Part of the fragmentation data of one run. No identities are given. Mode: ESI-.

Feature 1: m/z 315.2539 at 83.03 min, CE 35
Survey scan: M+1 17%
[171.1184] 75
[279.2530] 119
[293.2814] 31
[295.2722] 103
[297.2949] 1000

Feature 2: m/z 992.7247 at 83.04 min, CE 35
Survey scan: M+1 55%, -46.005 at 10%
[384.3712] 105
[736.7092] 85
[829.8030] 100
[858.3589] 194
[860.8856] 80
[918.1216] 219
[926.0663] 92
[946.3153] 1000
[949.3989] 401
[956.4512] 85

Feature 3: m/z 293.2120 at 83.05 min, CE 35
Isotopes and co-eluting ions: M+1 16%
[171.0958] 35
[183.1322] 69
[211.1837] 47
[235.2405] 317
[249.2208] 58
[275.1982] 1000

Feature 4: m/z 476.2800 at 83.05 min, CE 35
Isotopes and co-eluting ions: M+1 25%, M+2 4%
[279.2441] 1000

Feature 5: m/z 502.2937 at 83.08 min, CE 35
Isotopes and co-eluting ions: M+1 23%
[305.2638] 1000

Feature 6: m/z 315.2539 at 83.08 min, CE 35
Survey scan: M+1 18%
[155.0881] 31
[171.0586] 79
[279.2355] 135
[295.2210] 93
[297.3543] 1000

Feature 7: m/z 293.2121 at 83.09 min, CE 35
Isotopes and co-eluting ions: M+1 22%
[183.0566] 44
[211.1675] 58
[235.2572] 307
[249.1921] 52
[275.2829] 1000

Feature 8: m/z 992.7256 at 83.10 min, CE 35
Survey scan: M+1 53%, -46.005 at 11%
[325.3314] 205
[379.3337] 661
[585.5355] 436
[649.3811] 702
[653.7876] 500
[808.4937] 966
[816.0564] 952
[857.8291] 215
[934.4556] 476
[935.2670] 1000
[945.3762] 432
[946.2568] 973
[972.4731] 426

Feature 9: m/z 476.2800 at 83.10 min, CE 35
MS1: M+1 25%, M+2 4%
[279.2605] 1000

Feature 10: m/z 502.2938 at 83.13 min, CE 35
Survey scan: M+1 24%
[305.3506] 1000

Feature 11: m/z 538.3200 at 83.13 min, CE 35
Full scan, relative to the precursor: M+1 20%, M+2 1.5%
[478.3914] 1000
[500.0754] 42
[502.0632] 81

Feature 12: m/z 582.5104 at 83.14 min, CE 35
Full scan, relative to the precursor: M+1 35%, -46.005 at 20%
[478.3947] 103
[522.5750] 31
[536.5916] 1000
[546.1227] 56
[564.0798] 34

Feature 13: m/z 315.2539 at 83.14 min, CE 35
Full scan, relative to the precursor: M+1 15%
[171.1593] 92
[279.2975] 131
[280.2784] 52
[295.3444] 80
[297.3004] 1000
[298.3088] 391
[311.2103] 37

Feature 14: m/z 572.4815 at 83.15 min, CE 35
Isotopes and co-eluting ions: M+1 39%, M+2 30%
[277.0707] 174
[289.1976] 121
[308.1844] 116
[389.8358] 209
[392.3777] 128
[421.0819] 157
[439.9592] 199
[443.5226] 102
[468.3463] 161
[481.1553] 404
[497.4433] 178
[498.3581] 217
[502.7392] 222
[512.1714] 132
[514.3680] 651
[526.3030] 203
[527.1439] 131
[533.9222] 417
[536.2191] 1000
[536.8884] 88
[554.7396] 284
[555.5338] 302

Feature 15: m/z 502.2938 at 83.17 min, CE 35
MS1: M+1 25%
[305.3369] 1000

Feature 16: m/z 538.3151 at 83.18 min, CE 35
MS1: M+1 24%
[478.3088] 1000
[500.1204] 35
[502.2230] 55

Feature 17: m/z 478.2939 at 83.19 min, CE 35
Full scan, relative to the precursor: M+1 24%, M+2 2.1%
[281.3473] 1000

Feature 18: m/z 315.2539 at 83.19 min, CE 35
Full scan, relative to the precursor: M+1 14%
[155.1391] 30
[171.1933] 91
[280.2989] 42
[295.2936] 83
[297.2673] 1000
[298.2985] 409
[311.3445] 31

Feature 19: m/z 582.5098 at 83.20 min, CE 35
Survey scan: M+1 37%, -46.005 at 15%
[478.4138] 117
[522.4205] 41
[536.5438] 1000
[546.3069] 36

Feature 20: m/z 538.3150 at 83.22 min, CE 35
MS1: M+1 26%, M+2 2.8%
[478.3292] 1000
[500.0425] 30
[502.1313] 55

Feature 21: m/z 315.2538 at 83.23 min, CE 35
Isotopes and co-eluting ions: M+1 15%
[171.0262] 95
[279.2425] 108
[280.2122] 41
[295.2989] 84
[297.2757] 1000
[298.3260] 388
[311.3152] 35

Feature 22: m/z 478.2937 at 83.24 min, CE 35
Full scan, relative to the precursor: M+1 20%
[253.2286] 463
[279.3406] 38
[281.3111] 1000

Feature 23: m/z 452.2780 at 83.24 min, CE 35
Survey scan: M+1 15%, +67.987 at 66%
[255.2545] 1000

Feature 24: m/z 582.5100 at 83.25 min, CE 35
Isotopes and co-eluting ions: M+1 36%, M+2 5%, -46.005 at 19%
[478.3857] 150
[522.3972] 43
[536.5850] 1000
[545.8450] 51

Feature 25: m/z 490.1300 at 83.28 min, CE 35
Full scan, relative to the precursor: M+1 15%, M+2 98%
[454.1961] 1000

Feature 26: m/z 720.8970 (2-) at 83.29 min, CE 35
[290.1644] 1000
[291.3289] 32
[434.4608] 38
[449.3969] 43
[478.7417] 46
[536.4921] 43
[537.2206] 34
[581.3769] 921
[582.3494] 104
[619.9230] 77
[652.2769] 61
[674.4590] 60
[698.8374] 53
[860.5298] 571
[861.4598] 142
[1151.6323] 447
[1152.5923] 126

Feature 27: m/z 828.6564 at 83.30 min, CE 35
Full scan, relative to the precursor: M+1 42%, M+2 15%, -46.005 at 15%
[286.1329] 31
[367.3885] 66
[470.2354] 111
[480.1516] 43
[572.6422] 35
[640.4379] 78
[696.1265] 55
[708.5928] 96
[727.9222] 142
[733.0216] 31
[744.5479] 52
[761.2977] 41
[763.3238] 31
[781.9538] 221
[782.7662] 1000
[792.1028] 33
[792.8411] 36
[794.6010] 60
[810.2501] 72

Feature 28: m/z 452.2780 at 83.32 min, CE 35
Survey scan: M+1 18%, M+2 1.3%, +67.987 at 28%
[255.3116] 1000

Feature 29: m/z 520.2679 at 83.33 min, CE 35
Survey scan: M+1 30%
[152.9569] 73
[433.3489] 1000
[446.4058] 47
[452.3484] 83
[482.0849] 104
[484.1207] 260

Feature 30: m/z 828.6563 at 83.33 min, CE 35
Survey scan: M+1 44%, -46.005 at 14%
[435.3999] 40
[547.0526] 84
[562.7913] 46
[672.5371] 65
[713.5676] 55
[748.6849] 41
[754.9168] 40
[760.4194] 62
[770.1744] 57
[774.3154] 57
[782.5375] 1000
[783.3944] 40
[785.2576] 63
[810.4043] 99

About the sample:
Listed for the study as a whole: food metagenome, blank sample
MS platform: LTQ-FT (Thermo Fisher Scientific)
Run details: organism: food metagenome; food: Cheese (Parmesan)
Title: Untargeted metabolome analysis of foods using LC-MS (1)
